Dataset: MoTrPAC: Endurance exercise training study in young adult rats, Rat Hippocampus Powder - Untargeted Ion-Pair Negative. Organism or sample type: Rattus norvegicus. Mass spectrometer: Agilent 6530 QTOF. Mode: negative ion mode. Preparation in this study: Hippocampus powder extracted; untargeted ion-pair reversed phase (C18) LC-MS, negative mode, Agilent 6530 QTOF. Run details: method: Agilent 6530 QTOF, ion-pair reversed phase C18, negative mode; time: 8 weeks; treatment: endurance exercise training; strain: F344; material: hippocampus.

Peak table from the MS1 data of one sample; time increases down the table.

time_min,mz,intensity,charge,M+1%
5.57,628.883,2.8e3,-,-
5.57,696.972,1.9e3,-,-
5.57,483.075,1.8e3,-,-
5.57,447.017,1.8e3,-,-
5.57,384.971,1.3e3,-,-
5.59,471.052,1.7e3,-,-
5.59,117.020,1.5e3,-,-
5.59,728.911,1.3e3,-,-
5.59,777.032,1.2e3,-,-
5.59,444.092,1.2e3,-,-
5.59,730.925,1.2e3,-,-
5.60,596.943,4.0e3,1,30
5.60,417.948,4.0e3,-,-
5.60,89.025,1.7e3,-,-
5.60,304.078,1.3e3,-,-
5.62,189.004,4.8e3,-,-
5.62,365.036,3.2e3,-,-
5.62,630.902,3.1e3,1,29
5.62,419.963,1.5e3,-,-
5.62,575.971,1.1e3,-,-
5.62,906.955,1.1e3,-,-
5.64,632.912,4.7e3,-,-
5.64,1023.975,3.5e3,-,-
5.64,401.954,3.0e3,-,-
5.64,238.996,2.0e3,-,-
5.64,620.122,1.2e3,-,-
5.64,431.023,1.2e3,-,-
5.65,808.945,3.8e3,1,43
5.65,830.925,3.5e3,1,36
5.65,399.940,2.4e3,1,24
5.65,403.968,2.3e3,-,-
5.65,59.014,2.2e3,-,-
5.67,115.004,4.7e3,-,-
5.67,422.927,2.4e3,-,-
5.67,112.989,2.3e3,-,-
5.67,895.984,1.7e3,1,54
5.67,806.943,1.4e3,1,31
5.67,404.971,1.4e3,-,-
5.69,351.057,5.0e3,-,-
5.69,129.020,4.3e3,-,-
5.69,99.009,3.7e3,-,-
5.69,723.975,3.5e3,1,40
5.69,633.917,1.7e3,1,56
5.69,111.009,1.5e3,-,-
5.69,897.994,1.4e3,-,-
5.69,699.042,1.4e3,-,-
5.69,145.014,1.3e3,-,-
5.69,815.040,1.2e3,1,51
5.69,563.019,1.2e3,-,-
5.69,1127.956,1.2e3,-,-
5.70,511.028,5.1e3,1,24
5.70,565.036,2.2e3,-,-
5.70,721.964,1.7e3,1,53
5.72,373.039,2.8e3,-,-
5.72,823.171,1.7e3,-,-
5.72,141.018,1.5e3,-,-
5.72,798.987,1.1e3,-,-
5.74,647.138,3.8e3,1,28
5.74,738.202,3.1e3,-,-
5.74,828.915,1.9e3,-,-
5.74,1028.939,1.5e3,1,38
5.74,1109.307,1.3e3,1,66
5.75,645.122,2.1e3,1,25
5.75,796.974,1.8e3,-,-
5.75,690.023,1.3e3,-,-
5.75,516.007,1.3e3,-,-
5.77,462.034,1.4e3,-,-
5.79,471.106,1.5e3,-,-
5.79,218.012,1.4e3,-,-
5.80,444.940,1.1e3,-,-
5.82,196.029,5.3e3,-,-
5.82,57.035,1.3e3,-,-
5.84,367.052,3.0e3,-,-
5.84,383.046,1.2e3,-,-
5.85,209.031,5.2e3,-,-
5.85,505.134,4.0e3,-,-
5.85,535.026,3.1e3,-,-
5.85,385.062,2.5e3,-,-
5.87,484.130,3.6e3,-,-
5.87,671.123,3.5e3,-,-
5.87,522.106,2.5e3,-,-
5.87,310.203,1.9e3,-,-
5.87,540.119,1.7e3,-,-
5.87,390.101,1.5e3,-,-
5.89,102.976,5.2e3,-,-
5.89,87.009,4.5e3,-,-
5.89,59.014,2.2e3,-,-
5.89,1135.335,1.9e3,1,53
5.89,670.117,1.3e3,-,-
5.90,429.058,4.6e3,-,-
5.90,421.075,2.5e3,-,-
5.90,401.057,1.9e3,-,-
5.92,343.020,1.9e3,-,-
5.92,564.779,1.9e3,-,-
5.92,662.754,1.5e3,-,-
5.92,560.956,1.4e3,-,-
5.92,737.953,1.3e3,-,-
5.92,538.974,1.2e3,-,-
5.92,1017.974,1.2e3,-,-
5.94,541.789,4.6e3,-,-
